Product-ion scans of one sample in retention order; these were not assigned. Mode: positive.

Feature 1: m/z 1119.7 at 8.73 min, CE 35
strong (>30%): 988.0

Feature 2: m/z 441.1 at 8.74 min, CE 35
strong (>30%): 343.9 423.0 423.8
medium (5-30%): 273.2 316.9 334.9 379.0 396.9
weak (<5%): 243.3 315.2 404.7

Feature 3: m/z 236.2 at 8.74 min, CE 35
strong (>30%): 86.1 87.1
weak (<5%): 166.1

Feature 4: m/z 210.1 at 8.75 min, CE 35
strong (>30%): 192.9
medium (5-30%): 175.0

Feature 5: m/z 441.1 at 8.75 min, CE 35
strong (>30%): 423.0 424.0
medium (5-30%): 334.9 343.9 379.0 404.9
weak (<5%): 273.1 360.9 395.0 400.2 413.2

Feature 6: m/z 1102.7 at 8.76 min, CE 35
strong (>30%): 665.3 666.3 1084.7
medium (5-30%): 339.2 485.3 486.3 607.3 608.4 647.3 648.4 892.4 971.4 1043.8 1044.6 1083.7
weak (<5%): 372.2 391.2 487.3 504.2 505.2 514.4 860.5 874.6 891.3 893.5 970.4 989.3 1074.6

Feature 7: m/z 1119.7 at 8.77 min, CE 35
strong (>30%): 658.3

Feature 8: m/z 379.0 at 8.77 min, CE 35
strong (>30%): 310.2 311.0

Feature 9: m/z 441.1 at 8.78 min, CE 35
strong (>30%): 343.9 422.9 423.7
medium (5-30%): 335.0 378.9 397.0 405.0
weak (<5%): 267.1 273.0 277.2 307.0 317.0 336.9 351.2 360.9 377.1 381.1 395.2 420.8

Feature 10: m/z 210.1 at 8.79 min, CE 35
strong (>30%): 192.9
medium (5-30%): 175.0

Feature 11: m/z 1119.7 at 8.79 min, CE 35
strong (>30%): 532.2

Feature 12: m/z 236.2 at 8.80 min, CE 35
strong (>30%): 86.2 87.2

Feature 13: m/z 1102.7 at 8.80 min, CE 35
strong (>30%): 647.2 665.3 666.3 1084.7
medium (5-30%): 339.3 485.4 486.4 487.3 504.3 607.3 608.4 648.3 892.3 893.3 970.4 971.5 989.4 1043.5 1044.5 1083.7
weak (<5%): 536.4 598.4 619.3 745.5 874.5 891.2 988.6 1073.5

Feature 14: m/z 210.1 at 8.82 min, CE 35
strong (>30%): 192.9
medium (5-30%): 175.0

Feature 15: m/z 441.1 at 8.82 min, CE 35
strong (>30%): 335.0 343.8 422.9 423.7
medium (5-30%): 228.8 273.0 379.1 405.0
weak (<5%): 178.9 179.9 247.7 248.9 261.8 283.0 305.2 306.8 312.2 316.9 320.9 326.0 351.1 367.1 378.5 397.1 403.0 409.3

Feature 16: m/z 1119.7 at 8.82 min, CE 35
strong (>30%): 697.2 877.2 911.0 971.0

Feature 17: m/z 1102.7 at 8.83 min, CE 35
strong (>30%): 647.2 665.3 666.3 1084.6
medium (5-30%): 339.1 485.2 486.3 607.3 608.3 648.3 745.4 834.3 891.3 892.4 893.5 971.5 988.5 989.4 1043.4 1044.5 1083.6
weak (<5%): 372.3 504.2 514.2 598.3 632.4 875.5 970.5

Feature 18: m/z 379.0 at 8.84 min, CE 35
strong (>30%): 310.0 311.0

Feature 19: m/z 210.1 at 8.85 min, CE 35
strong (>30%): 192.9
medium (5-30%): 175.0

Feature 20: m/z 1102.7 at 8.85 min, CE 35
strong (>30%): 665.2 666.4 1084.6
medium (5-30%): 485.2 486.2 607.2 647.3 648.4 891.4 892.4 893.5 971.4 1043.4 1044.4 1083.6
weak (<5%): 339.2 357.3 372.2 487.3 504.2 514.2 608.4 632.3 637.3 746.4 874.4 970.3 989.6

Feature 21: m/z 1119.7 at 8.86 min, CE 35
strong (>30%): 1070.3 1087.1 1092.1

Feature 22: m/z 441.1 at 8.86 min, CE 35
strong (>30%): 335.0 423.0 423.9
medium (5-30%): 272.9 307.1 309.2 343.8 351.1 378.9 405.0 422.4
weak (<5%): 204.9 229.0 245.0 249.1 265.0 333.1 336.3 361.1 377.3 395.1 397.3

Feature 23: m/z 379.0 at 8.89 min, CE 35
strong (>30%): 310.0 311.0

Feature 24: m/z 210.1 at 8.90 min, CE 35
strong (>30%): 192.9
medium (5-30%): 175.1

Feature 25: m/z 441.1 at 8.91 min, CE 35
strong (>30%): 335.0 422.9
medium (5-30%): 343.4 344.1 379.0 423.7
weak (<5%): 229.0 307.1 312.3 317.2 373.3 396.8 405.1

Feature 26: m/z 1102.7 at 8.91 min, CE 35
strong (>30%): 647.3 665.3 666.3
medium (5-30%): 339.2 485.3 486.2 607.4 608.5 648.3 891.5 892.5 971.5 1043.5 1044.5 1083.7 1084.6
weak (<5%): 357.2 391.2 487.2 504.3 505.2 514.3 598.5 632.4 893.4 970.5 989.4 1073.4

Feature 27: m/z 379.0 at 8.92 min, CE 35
strong (>30%): 310.0 311.0

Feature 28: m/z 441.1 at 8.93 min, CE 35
strong (>30%): 335.1 343.9 423.0 423.8
medium (5-30%): 377.2 378.8 404.9 419.3
weak (<5%): 199.7 307.2 321.1 406.3 420.8

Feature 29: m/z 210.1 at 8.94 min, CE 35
strong (>30%): 192.9
medium (5-30%): 175.0

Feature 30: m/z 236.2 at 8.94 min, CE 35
strong (>30%): 86.2 87.2
weak (<5%): 166.2

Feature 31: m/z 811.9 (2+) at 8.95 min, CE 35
strong (>30%): 680.5 737.0
medium (5-30%): 666.6 722.8 728.1 738.0 788.6 793.8 802.3 1066.6 1164.5 1165.6 1222.6
weak (<5%): 679.8 681.6 723.5 789.5 794.6 994.4 995.5 1065.6 1067.5 1166.6 1221.6 1223.5

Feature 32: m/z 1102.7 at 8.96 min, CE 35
strong (>30%): 665.3 666.4 1084.5
medium (5-30%): 339.3 485.3 486.4 487.3 504.2 514.3 607.3 608.4 632.4 647.3 648.4 892.4 893.3 971.5 1043.4 1044.5 1083.5
weak (<5%): 357.4 633.3 745.5 875.7 891.2 970.5 989.4 1074.1

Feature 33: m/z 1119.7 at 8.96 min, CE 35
strong (>30%): 538.3

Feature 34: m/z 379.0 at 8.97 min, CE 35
strong (>30%): 310.1 311.0

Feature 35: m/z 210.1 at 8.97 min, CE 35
strong (>30%): 192.9
medium (5-30%): 175.0

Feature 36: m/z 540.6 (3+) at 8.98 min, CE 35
strong (>30%): 491.5 736.3 737.0
medium (5-30%): 339.2 365.2 406.7 442.9 477.7 489.2 510.2 555.3 680.1 994.4 1049.2
weak (<5%): 241.0 327.3 504.9

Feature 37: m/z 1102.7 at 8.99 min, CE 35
strong (>30%): 485.3 665.3 666.4 1044.4 1084.8
medium (5-30%): 340.2 391.3 486.2 487.3 504.4 598.3 607.2 608.2 633.4 647.3 648.3 891.5 892.4 893.5 971.3 989.4 1043.4 1084.0
weak (<5%): 339.3 372.1 730.4 874.8 1074.5

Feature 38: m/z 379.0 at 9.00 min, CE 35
strong (>30%): 311.0
medium (5-30%): 309.9

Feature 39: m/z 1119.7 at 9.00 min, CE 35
strong (>30%): 665.8

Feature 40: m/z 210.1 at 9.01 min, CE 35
strong (>30%): 193.0
medium (5-30%): 175.0

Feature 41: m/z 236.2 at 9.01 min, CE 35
strong (>30%): 86.1 87.1
weak (<5%): 166.2

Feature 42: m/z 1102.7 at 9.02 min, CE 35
strong (>30%): 647.3 665.2 666.3
medium (5-30%): 339.2 485.4 486.2 487.3 504.2 607.4 648.3 891.5 892.5 893.4 1043.3 1044.3 1083.6 1084.6
weak (<5%): 372.3 391.2 535.7 598.5 608.4 834.4 835.4 970.4 971.5 988.5 989.4

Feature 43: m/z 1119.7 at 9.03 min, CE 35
strong (>30%): 853.6 1092.8 1100.8
medium (5-30%): 1091.4

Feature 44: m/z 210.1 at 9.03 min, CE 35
strong (>30%): 192.9
medium (5-30%): 175.1

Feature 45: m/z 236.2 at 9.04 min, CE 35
strong (>30%): 86.1 87.2
weak (<5%): 166.2

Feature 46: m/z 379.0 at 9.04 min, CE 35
strong (>30%): 311.0
medium (5-30%): 310.0

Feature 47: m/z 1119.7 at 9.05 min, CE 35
strong (>30%): 928.7 1091.8

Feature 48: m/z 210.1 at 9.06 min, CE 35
strong (>30%): 192.9
medium (5-30%): 175.0

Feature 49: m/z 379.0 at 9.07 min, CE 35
strong (>30%): 311.0
medium (5-30%): 310.0

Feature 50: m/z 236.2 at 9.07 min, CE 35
strong (>30%): 86.1 87.1

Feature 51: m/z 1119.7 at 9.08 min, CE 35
strong (>30%): 1070.7

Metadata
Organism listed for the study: Brassica oleracea var. capitata
MS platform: LTQ-FT (Thermo Fisher Scientific)
Run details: cultivar: YR Seisyun; treatment: 0t compost; organism: Brassica oleracea var. capitata; tissue: leaf
Study: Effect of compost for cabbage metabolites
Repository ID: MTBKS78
